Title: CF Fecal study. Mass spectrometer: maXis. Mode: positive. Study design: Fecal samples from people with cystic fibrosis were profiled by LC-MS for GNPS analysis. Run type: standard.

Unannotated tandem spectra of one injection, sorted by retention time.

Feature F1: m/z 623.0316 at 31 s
125.9903  256 | 289.9455  228 | 331.9559  241 | 393.9702  261 | 413.9674  298 | 415.9774  335 | 475.9886  315 | 540.0078  456 | 558.0169  320 | 623.0314  999

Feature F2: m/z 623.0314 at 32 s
247.9311  340 | 268.9807  294 | 290.9286  321 | 331.9496  313 | 455.9838  321 | 475.9876  385 | 477.9880  592 | 540.0052  999 | 558.0137  294 | 623.0312  920

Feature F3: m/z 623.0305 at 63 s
289.9441  296 | 331.9572  216 | 351.9592  160 | 393.9675  465 | 413.9758  433 | 455.9906  176 | 477.9899  259 | 540.0048  999 | 558.0125  454 | 623.0314  507

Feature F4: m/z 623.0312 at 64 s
168.0083  250 | 287.9472  220 | 329.9514  262 | 331.9532  355 | 333.9524  257 | 393.9692  448 | 413.9734  277 | 477.9925  530 | 540.0046  793 | 623.0317  999

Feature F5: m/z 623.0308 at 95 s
331.9547  251 | 373.9658  216 | 393.9700  362 | 413.9781  316 | 415.9728  240 | 455.9887  245 | 477.9861  523 | 540.0042  717 | 558.0159  257 | 623.0302  999

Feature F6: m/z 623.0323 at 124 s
206.9696  183 | 245.9321  226 | 331.9514  235 | 413.9796  353 | 455.9881  190 | 475.9950  328 | 477.9901  537 | 540.0064  999 | 558.0193  297 | 623.0335  598

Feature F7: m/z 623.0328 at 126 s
247.9335  313 | 289.9420  678 | 331.9527  457 | 373.9583  262 | 393.9709  579 | 413.9759  390 | 456.0174  380 | 477.9868  498 | 540.0054  999 | 623.0306  829

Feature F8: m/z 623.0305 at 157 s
245.9361  348 | 393.9677  282 | 413.9771  485 | 415.9699  362 | 455.9824  539 | 475.9932  367 | 477.9908  647 | 540.0036  891 | 558.0140  516 | 623.0317  999

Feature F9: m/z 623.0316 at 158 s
289.9402  581 | 333.9484  317 | 393.9693  822 | 413.9760  260 | 455.9889  572 | 475.9922  484 | 477.9882  461 | 540.0068  999 | 558.0155  241 | 623.0278  753

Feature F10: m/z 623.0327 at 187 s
247.9307  256 | 274.9373  241 | 289.9409  274 | 331.9560  238 | 393.9698  428 | 455.9896  234 | 477.9882  392 | 540.0061  981 | 558.0181  423 | 623.0310  999

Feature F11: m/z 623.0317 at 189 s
331.9546  507 | 373.9694  270 | 393.9731  622 | 413.9780  399 | 455.9845  463 | 475.9966  505 | 477.9898  741 | 540.0025  689 | 558.0194  495 | 623.0324  999

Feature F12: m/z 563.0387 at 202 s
156.0109  50 | 271.0320  118 | 293.0139  999 | 294.0140  146 | 295.0078  119 | 296.0131  23 | 308.9783  27 | 311.0259  67

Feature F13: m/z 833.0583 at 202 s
271.0315  38 | 293.0146  999 | 294.0160  116 | 295.0103  70 | 311.0228  39 | 563.0391  157 | 564.0403  24 | 565.0353  30

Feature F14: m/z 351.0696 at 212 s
119.0481  49 | 134.9787  95 | 173.0958  322 | 205.0856  999 | 206.0886  231 | 295.1939  61 | 313.1982  58 | 327.1565  56 | 331.2175  73 | 351.0698  72

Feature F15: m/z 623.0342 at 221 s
245.9356  328 | 269.9335  397 | 329.9564  519 | 393.9726  388 | 455.9921  409 | 475.9957  511 | 477.9898  571 | 540.0048  999 | 558.0128  421 | 623.0322  861

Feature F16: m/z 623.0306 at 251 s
289.9435  395 | 309.9560  298 | 331.9550  325 | 455.9864  413 | 475.9905  327 | 477.9877  434 | 540.0037  999 | 541.0067  317 | 558.0174  319 | 623.0323  877

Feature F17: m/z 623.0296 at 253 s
191.9564  379 | 331.9519  392 | 393.9684  547 | 413.9726  540 | 455.9880  516 | 475.9919  431 | 477.9891  815 | 540.0031  883 | 558.0117  586 | 623.0316  999

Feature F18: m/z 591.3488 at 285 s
105.0732  36 | 117.0704  83 | 155.0828  49 | 191.0855  46 | 203.0844  29 | 233.1322  168 | 278.1899  999 | 279.1915  268

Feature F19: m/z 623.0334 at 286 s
290.9273  324 | 331.9551  561 | 393.9712  476 | 415.9683  282 | 457.9794  415 | 475.9935  467 | 540.0027  999 | 541.0009  295 | 558.0196  542 | 623.0334  835

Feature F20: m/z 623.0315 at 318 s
289.9429  373 | 331.9545  327 | 413.9750  318 | 415.9751  443 | 475.9916  356 | 477.9848  582 | 540.0015  958 | 541.0056  426 | 558.0135  573 | 623.0316  999

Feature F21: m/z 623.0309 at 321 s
331.9582  492 | 353.9543  383 | 393.9677  390 | 395.9694  330 | 413.9754  405 | 475.9986  581 | 477.9872  291 | 540.0059  842 | 621.4191  999 | 623.0324  892

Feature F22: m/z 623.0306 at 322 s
331.9547  318 | 353.9503  309 | 393.9704  581 | 413.9790  464 | 455.9886  294 | 477.9858  612 | 540.0029  870 | 558.0156  690 | 621.4209  999 | 623.0333  899

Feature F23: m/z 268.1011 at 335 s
156.0818  20 | 184.1132  563 | 185.1159  59 | 212.1085  315 | 213.1110  36 | 268.0984  999

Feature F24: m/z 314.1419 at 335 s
184.1131  337 | 185.1158  31 | 212.1093  510 | 213.1112  87 | 240.1025  46 | 268.1027  999 | 269.1024  922 | 270.1040  78 | 286.1088  192 | 314.1396  158

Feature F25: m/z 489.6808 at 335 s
268.0981  246 | 305.0818  66 | 314.0873  174 | 319.0976  142 | 328.1031  384 | 333.1138  236 | 342.1187  449 | 343.1215  45 | 388.1083  60 | 489.6802  999

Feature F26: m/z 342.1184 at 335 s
212.1087  88 | 268.0978  999 | 269.1016  138 | 276.0908  71 | 286.1093  70 | 314.0879  115 | 316.0852  76 | 333.1136  167 | 334.0996  78 | 342.1174  413

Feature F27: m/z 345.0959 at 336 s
184.1119  41 | 212.1082  134 | 268.0973  999 | 269.0985  150 | 270.1035  56 | 286.1087  85 | 334.1148  41 | 342.1201  52 | 343.1227  62 | 345.0951  290

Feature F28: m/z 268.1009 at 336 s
156.0808  29 | 182.0980  12 | 184.1127  571 | 185.1158  81 | 196.1127  21 | 212.1082  335 | 213.1111  44 | 240.0652  14 | 268.0976  999

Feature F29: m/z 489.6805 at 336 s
268.0976  265 | 305.0805  84 | 314.0872  166 | 319.0978  177 | 328.1024  387 | 329.1044  49 | 333.1125  258 | 342.1181  446 | 388.1076  50 | 489.6796  999

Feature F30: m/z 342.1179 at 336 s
212.1072  60 | 240.0682  60 | 268.0971  999 | 269.0976  178 | 276.0941  60 | 314.0847  67 | 316.0814  137 | 333.1136  139 | 334.0971  52 | 342.1160  557

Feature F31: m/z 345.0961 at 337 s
268.0978  999 | 269.1006  302 | 286.1048  237 | 294.0984  78 | 324.6745  86 | 331.0763  95 | 342.0791  77 | 342.1120  108 | 343.1160  71 | 345.0959  333

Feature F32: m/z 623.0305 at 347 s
351.9602  290 | 413.9761  445 | 455.9870  497 | 475.9932  329 | 477.9821  745 | 540.0076  999 | 541.0042  375 | 558.0112  507 | 559.0292  334 | 623.0303  826

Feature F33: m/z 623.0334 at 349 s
155.0136  404 | 289.9412  442 | 333.9447  345 | 393.9692  536 | 413.9755  359 | 475.9901  428 | 477.9862  561 | 540.0092  975 | 558.0112  449 | 623.0345  999

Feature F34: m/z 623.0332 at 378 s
331.9521  332 | 393.9665  637 | 413.9756  604 | 415.9720  332 | 455.9902  317 | 475.9951  748 | 477.9870  649 | 540.0046  999 | 558.0146  791 | 623.0322  899

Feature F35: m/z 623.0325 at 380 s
269.9360  182 | 289.9406  193 | 331.9535  303 | 393.9695  283 | 415.9752  260 | 475.9893  231 | 477.9888  434 | 540.0042  418 | 558.0175  324 | 623.0289  999

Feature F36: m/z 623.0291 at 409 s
289.9362  415 | 331.9521  409 | 351.9562  482 | 393.9662  665 | 455.9901  343 | 475.9966  363 | 477.9846  502 | 540.0040  999 | 558.0120  659 | 623.0249  886

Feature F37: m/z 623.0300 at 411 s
331.9515  379 | 352.9578  351 | 393.9681  560 | 415.9791  376 | 455.9906  335 | 475.9937  348 | 477.9867  741 | 540.0033  999 | 558.0084  285 | 623.0316  881

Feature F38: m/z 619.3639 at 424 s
269.9349  399 | 351.9586  450 | 393.9651  543 | 413.9708  531 | 455.9815  399 | 475.9977  907 | 477.9900  502 | 540.0019  999 | 558.0164  560 | 619.3620  473

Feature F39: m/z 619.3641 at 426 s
331.9495  337 | 351.9547  420 | 393.9260  333 | 393.9677  907 | 413.9726  358 | 455.9911  741 | 475.9985  387 | 477.9946  699 | 540.0006  982 | 558.0073  999

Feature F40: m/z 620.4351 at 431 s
309.9593  347 | 331.9602  342 | 393.9725  503 | 411.9830  281 | 455.9842  485 | 475.9884  297 | 477.9900  594 | 540.0087  999 | 558.0159  670 | 620.4362  456

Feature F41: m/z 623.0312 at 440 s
267.9417  426 | 331.9565  433 | 351.9584  681 | 353.9531  570 | 414.9734  369 | 475.9923  498 | 477.9917  881 | 540.0025  999 | 558.0116  594 | 623.0261  895

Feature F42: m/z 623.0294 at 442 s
274.9314  441 | 331.9546  233 | 336.9490  228 | 351.9647  248 | 393.9703  411 | 455.9900  402 | 475.9935  300 | 477.9890  322 | 540.0025  637 | 623.0261  999

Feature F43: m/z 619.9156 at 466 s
245.9331  641 | 247.9412  561 | 267.9412  353 | 289.9353  347 | 393.9727  978 | 455.9879  390 | 476.0015  689 | 477.9948  999 | 540.0071  646 | 558.0155  737

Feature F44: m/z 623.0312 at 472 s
331.9554  539 | 349.9574  384 | 351.9581  657 | 393.9705  718 | 413.9814  489 | 457.9847  399 | 477.9897  384 | 540.0036  891 | 558.0139  456 | 623.0306  999

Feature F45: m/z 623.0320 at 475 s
288.9280  330 | 351.9610  330 | 393.9693  401 | 413.9784  226 | 415.9730  234 | 475.9921  799 | 477.9930  392 | 540.0045  567 | 558.0212  344 | 623.0372  999

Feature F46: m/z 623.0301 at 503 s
269.9393  349 | 331.9505  315 | 391.9725  355 | 393.9691  442 | 413.9709  372 | 455.9842  319 | 477.9843  523 | 540.0065  406 | 558.0135  600 | 623.0361  999

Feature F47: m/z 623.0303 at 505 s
287.9412  147 | 290.9297  156 | 329.9539  195 | 393.9715  292 | 413.9823  262 | 455.9908  371 | 475.9944  212 | 540.0106  332 | 558.0192  198 | 623.0328  999

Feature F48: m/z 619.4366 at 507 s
289.9466  555 | 329.9623  496 | 331.9487  503 | 332.9438  511 | 393.9723  659 | 413.9731  821 | 476.0078  725 | 477.9939  570 | 540.0065  999 | 619.4289  984

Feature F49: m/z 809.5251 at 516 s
266.2849  47 | 308.2943  99 | 326.3058  150 | 327.3059  63 | 340.3195  92 | 534.5311  102 | 552.5348  999 | 553.5345  281 | 554.5273  53 | 570.5485  56

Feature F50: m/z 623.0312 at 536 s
331.9548  262 | 393.9669  712 | 395.9653  284 | 413.9748  482 | 455.9916  437 | 475.9890  271 | 477.9914  597 | 540.0088  999 | 558.0121  651 | 623.0319  619

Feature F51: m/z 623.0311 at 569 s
115.0873  367 | 289.9445  298 | 331.9509  295 | 393.9700  271 | 413.9806  259 | 457.9910  250 | 475.9925  534 | 477.9839  241 | 540.0076  999 | 623.0372  972

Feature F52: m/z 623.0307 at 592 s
289.9478  304 | 353.9458  346 | 413.9848  399 | 415.9731  304 | 475.9858  339 | 477.9965  371 | 540.0066  784 | 540.0812  293 | 541.0181  297 | 623.0316  999

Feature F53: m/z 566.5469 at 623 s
236.2397  74 | 252.2690  129 | 264.2684  999 | 265.2724  368 | 282.2807  123 | 516.5046  77 | 517.5175  61 | 546.5209  596 | 547.5268  315 | 548.5372  100

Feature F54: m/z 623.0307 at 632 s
339.2885  411 | 340.2859  392 | 540.0089  999 | 540.9979  355 | 558.0270  430 | 558.0762  317 | 620.5105  443 | 623.0328  934

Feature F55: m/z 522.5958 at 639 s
270.3116  39 | 522.5964  999

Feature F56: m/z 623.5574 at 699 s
236.2340  111 | 264.2703  193 | 313.2748  290 | 329.9529  97 | 341.3068  170 | 367.3225  168 | 540.0085  128 | 604.6000  210 | 622.0294  999 | 623.5525  111

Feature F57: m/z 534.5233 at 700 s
264.2670  610 | 265.2733  446 | 278.2867  503 | 282.2791  278 | 284.2939  999 | 285.2932  355 | 516.5084  255 | 531.3759  557 | 532.4128  317 | 534.5190  576

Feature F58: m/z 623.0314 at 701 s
264.2677  537 | 313.2776  705 | 339.2891  634 | 341.3003  440 | 367.3252  708 | 475.9958  653 | 477.9937  500 | 540.0020  589 | 604.6070  597 | 623.0292  999

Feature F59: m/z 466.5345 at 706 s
466.3837  78 | 466.5350  999

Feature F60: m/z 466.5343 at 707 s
421.3560  108 | 466.5326  999

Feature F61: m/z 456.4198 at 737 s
226.2508  59 | 329.3242  48 | 436.4818  55 | 438.4056  113 | 454.4975  415 | 456.4194  999

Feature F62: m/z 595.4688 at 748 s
310.3069  55 | 574.5444  72 | 592.5619  174 | 593.5640  147 | 595.4694  999

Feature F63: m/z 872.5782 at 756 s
203.1283  125 | 533.2513  162 | 534.2643  52 | 592.2697  217 | 593.2754  999 | 594.2803  193 | 595.2843  112 | 870.1030  148 | 870.6008  131 | 872.5786  998

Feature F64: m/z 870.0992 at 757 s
203.1288  96 | 261.1744  140 | 319.2076  60 | 417.2467  68 | 533.2516  69 | 592.2694  274 | 593.2753  999 | 594.2791  327 | 866.6591  82 | 870.1116  96

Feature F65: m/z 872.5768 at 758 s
200.1212  104 | 203.1295  180 | 533.2538  263 | 592.2672  321 | 593.2766  999 | 594.2787  674 | 595.2899  114 | 870.0850  215 | 870.5933  143 | 872.5740  607

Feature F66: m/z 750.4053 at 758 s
653.3271  60 | 693.3417  165 | 694.3536  75 | 695.3461  72 | 709.3813  999 | 710.3851  619 | 711.3811  447 | 712.3811  210 | 713.3849  71 | 747.4848  59

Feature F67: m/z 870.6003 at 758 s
157.1186  65 | 203.1287  75 | 229.1395  65 | 261.1623  57 | 533.2521  75 | 592.2719  279 | 593.2745  999 | 594.2778  280 | 595.2816  81 | 870.6001  72

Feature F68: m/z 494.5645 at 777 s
493.2304  57 | 493.5362  64 | 494.5659  999

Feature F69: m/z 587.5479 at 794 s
587.5479  999

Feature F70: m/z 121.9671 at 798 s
103.9552  384 | 105.9551  220 | 107.0592  252 | 108.0702  127 | 121.9659  999

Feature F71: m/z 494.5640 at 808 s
254.2921  49 | 494.5642  999

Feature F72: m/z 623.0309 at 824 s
265.9479  405 | 375.9588  253 | 393.9720  654 | 413.9776  514 | 475.9985  325 | 477.9889  706 | 540.0125  999 | 541.0125  450 | 558.0161  413 | 623.0359  980

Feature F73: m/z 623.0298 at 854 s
269.9361  313 | 352.9508  269 | 373.9596  303 | 393.9741  639 | 415.9757  263 | 455.9918  496 | 477.9930  458 | 540.0045  869 | 558.0159  464 | 623.0294  999

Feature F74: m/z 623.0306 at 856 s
331.9564  216 | 373.9680  219 | 393.9716  364 | 413.9792  183 | 457.9852  171 | 475.9944  380 | 477.9894  378 | 540.0036  611 | 558.0177  176 | 623.0328  999

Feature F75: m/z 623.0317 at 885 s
269.9373  277 | 291.9388  334 | 351.9576  349 | 393.9707  478 | 415.9731  283 | 455.9892  355 | 477.9869  443 | 540.0052  674 | 558.0179  351 | 623.0317  999

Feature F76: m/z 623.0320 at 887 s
329.9583  269 | 393.9716  317 | 413.9806  304 | 415.9755  259 | 455.9938  259 | 475.9924  547 | 477.9898  438 | 540.0012  999 | 558.0211  463 | 623.0320  881
